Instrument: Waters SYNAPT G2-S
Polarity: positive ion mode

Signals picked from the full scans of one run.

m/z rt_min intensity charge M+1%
613.1678 0.30 5.9e2 - -
175.1328 0.38 3.6e2 - -
126.0229 0.44 3.4e2 - -
702.4113 0.44 3.1e2 - -
431.0855 0.44 2.9e2 - -
296.2928 0.44 2.7e2 - -
707.1181 0.52 5.5e2 - -
417.0373 0.52 4.4e2 - -
504.1086 0.52 3.4e2 - -
252.1674 0.52 2.3e2 - -
209.1737 0.57 1.3e3 - -
342.0142 0.57 7.0e2 - -
399.2476 0.57 5.9e2 - -
174.0905 0.57 4.0e2 - -
753.2376 0.57 2.2e2 - -
367.1551 0.57 1.9e2 - -
283.0480 0.63 5.4e2 - -
351.1417 0.63 3.9e2 - -
786.5991 0.63 3.7e2 - -
268.9758 0.63 3.4e2 - -
221.1178 0.63 2.2e2 - -
541.2593 0.71 3.5e2 - -
324.3239 0.71 3.1e2 - -
322.1340 0.71 2.8e2 - -
241.2346 0.71 2.5e2 - -
476.3076 0.71 2.4e2 - -
294.2024 0.77 4.8e2 - -
711.2074 0.77 3.3e2 - -
299.1609 0.77 2.7e2 - -
312.3613 0.77 2.7e2 - -
358.0637 0.77 2.5e2 - -
237.1601 0.85 4.1e2 - -
395.1625 0.85 3.8e2 - -
328.2089 0.85 3.3e2 - -
262.1802 0.85 2.6e2 - -
359.2395 0.85 2.4e2 - -
129.0550 0.85 2.3e2 - -
305.1560 0.91 5.7e2 - -
388.3942 0.91 4.7e2 - -
796.7320 0.91 4.2e2 - -
280.0972 0.91 4.1e2 - -
709.1351 0.91 3.6e2 - -
187.1266 0.91 2.5e2 - -
306.3062 0.99 7.2e2 - -
413.2678 0.99 6.2e2 - -
209.0108 0.99 2.4e2 - -
283.2641 0.99 2.3e2 - -
781.1593 1.04 7.1e2 - -
170.1375 1.04 5.2e2 - -
509.3547 1.04 3.2e2 - -
381.1108 1.04 2.9e2 - -
221.0832 1.53 1.0e3 - -
440.3557 1.97 1.3e3 - -
453.1661 1.97 1.1e3 - -
288.2891 1.97 1.0e3 - -
376.2577 1.97 1.0e3 - -
335.2350 2.03 1.4e3 - -
590.1937 2.03 1.3e3 - -
379.3029 2.03 1.2e3 - -
179.0649 2.03 1.0e3 - -
573.4409 2.03 9.3e2 - -
288.2159 2.03 9.0e2 - -
327.0772 2.03 6.7e2 - -
122.0239 2.09 1.4e3 - -
704.5117 2.09 1.1e3 - -
660.4857 2.09 1.1e3 - -
836.5910 2.09 1.1e3 - -
745.5560 2.09 9.4e2 - -
347.1826 2.09 5.7e2 - -
798.5721 2.17 1.3e3 - -
826.5540 2.17 1.1e3 - -
746.5637 2.17 1.1e3 - -
837.6153 2.17 1.0e3 - -
795.5074 2.17 9.0e2 - -
743.5379 2.17 8.5e2 - -
774.5219 2.17 8.2e2 - -
816.6329 2.17 8.2e2 - -
221.1375 2.17 8.1e2 - -
486.5012 2.23 1.2e3 - -
154.0501 2.23 1.1e3 - -
806.5079 2.23 1.1e3 - -
822.5720 2.23 1.0e3 - -
133.0638 2.23 9.0e2 - -
796.5812 2.23 8.3e2 - -
723.5100 2.23 7.9e2 - -
650.4358 2.31 1.5e3 - -
103.9561 2.31 1.1e3 - -
836.6158 2.31 9.5e2 - -
786.4947 2.31 7.6e2 - -
577.5173 2.31 7.5e2 - -
796.5663 2.31 6.7e2 - -
144.9825 2.31 6.3e2 - -
429.0871 2.31 6.3e2 - -
221.0841 2.31 6.2e2 - -
780.5032 2.31 5.5e2 - -
562.3484 2.37 1.4e3 - -
647.4087 2.37 9.9e2 - -
266.9991 2.37 9.3e2 - -
842.5144 2.37 9.0e2 - -
826.5638 2.37 8.7e2 - -
672.4197 2.37 8.1e2 - -
800.5277 2.37 7.9e2 - -
784.4844 2.37 7.1e2 - -
801.5826 2.37 6.9e2 - -
761.3902 2.37 6.5e2 - -
774.5482 2.45 1.5e3 - -
688.1959 2.45 1.4e3 - -
788.5478 2.45 1.2e3 - -
813.6927 2.45 1.1e3 - -
823.5685 2.45 9.8e2 - -
812.4955 2.45 9.0e2 - -
826.5855 2.45 7.9e2 - -
810.4850 2.45 7.5e2 - -
825.5765 2.45 6.8e2 - -
105.9542 2.45 6.8e2 - -
219.1869 2.45 5.9e2 - -
700.4541 2.45 5.8e2 - -
503.1053 2.45 5.5e2 - -
716.4438 2.51 1.3e3 - -
770.5564 2.51 1.1e3 - -
825.5463 2.51 1.1e3 - -
686.4344 2.51 9.4e2 - -
297.0458 2.51 9.3e2 - -
738.4990 2.51 9.1e2 - -
813.6209 2.51 9.1e2 - -
836.4926 2.51 8.8e2 - -
674.3425 2.51 8.3e2 - -
489.3155 2.51 8.1e2 - -
727.2257 2.51 8.0e2 - -
353.2477 2.51 6.5e2 - -
125.0712 2.51 6.3e2 - -
448.3404 2.57 1.3e3 - -
538.2554 2.57 9.2e2 - -
744.5561 2.57 8.9e2 - -
577.3668 2.57 6.7e2 - -
209.2014 2.57 6.4e2 - -
787.6651 2.65 1.4e3 - -
620.3916 2.65 1.3e3 - -
609.3900 2.65 1.1e3 - -
678.4297 2.65 1.1e3 - -
319.1159 2.65 9.9e2 - -
704.5740 2.65 9.8e2 - -
522.3033 2.65 9.3e2 - -
602.3405 2.65 8.3e2 - -
604.3571 2.65 7.8e2 - -
173.1328 2.65 6.2e2 - -
638.3970 2.65 6.0e2 - -
650.4033 2.71 1.3e3 - -
703.5725 2.71 1.2e3 - -
424.3389 2.71 1.1e3 - -
154.0976 2.71 1.0e3 - -
514.3100 2.71 9.0e2 - -
662.3976 2.71 8.1e2 - -
518.2974 2.79 1.4e3 - -
782.1480 2.79 1.1e3 - -
159.0079 2.79 1.1e3 - -
752.2327 2.79 8.6e2 - -
574.2183 2.79 7.0e2 - -
515.5359 2.79 6.3e2 - -
149.0707 2.79 6.3e2 - -
111.0926 2.79 6.1e2 - -
651.3983 2.79 5.6e2 - -
802.2359 2.85 1.0e3 - -
618.3143 2.85 6.6e2 - -
347.1820 2.85 5.0e2 - -
143.0307 2.93 1.5e3 - -
848.5595 2.93 1.1e3 - -
834.6017 2.93 1.0e3 - -
245.1000 2.93 8.0e2 - -
122.0606 2.93 7.0e2 - -
214.2527 2.93 6.8e2 - -
331.2076 2.93 6.5e2 - -
550.3279 2.99 1.0e3 - -
616.3553 2.99 6.2e2 - -
693.1682 2.99 4.0e2 - -
289.0331 3.05 1.1e3 - -
572.3674 3.05 9.3e2 - -
613.1870 3.05 9.1e2 - -
503.3351 3.05 6.8e2 - -
153.0696 3.05 6.6e2 - -
289.1415 3.05 5.4e2 - -
622.4064 3.13 9.9e2 - -
538.3841 3.13 9.4e2 - -
844.5370 3.13 6.8e2 - -
234.1484 3.13 6.2e2 - -
634.3696 3.13 6.0e2 - -
622.3698 3.13 5.5e2 - -
557.2633 3.13 5.3e2 - -
399.2495 3.13 4.5e2 - -
548.3652 3.19 1.5e3 - -
550.3842 3.19 1.2e3 - -
809.5710 3.19 1.2e3 - -
396.1877 3.19 1.0e3 - -
220.0968 3.19 9.2e2 - -
614.1801 3.19 9.1e2 - -
584.2955 3.19 8.9e2 - -
375.2129 3.19 7.2e2 - -
838.5601 3.19 6.0e2 - -
131.0858 3.19 5.8e2 - -
439.3406 3.19 5.4e2 - -
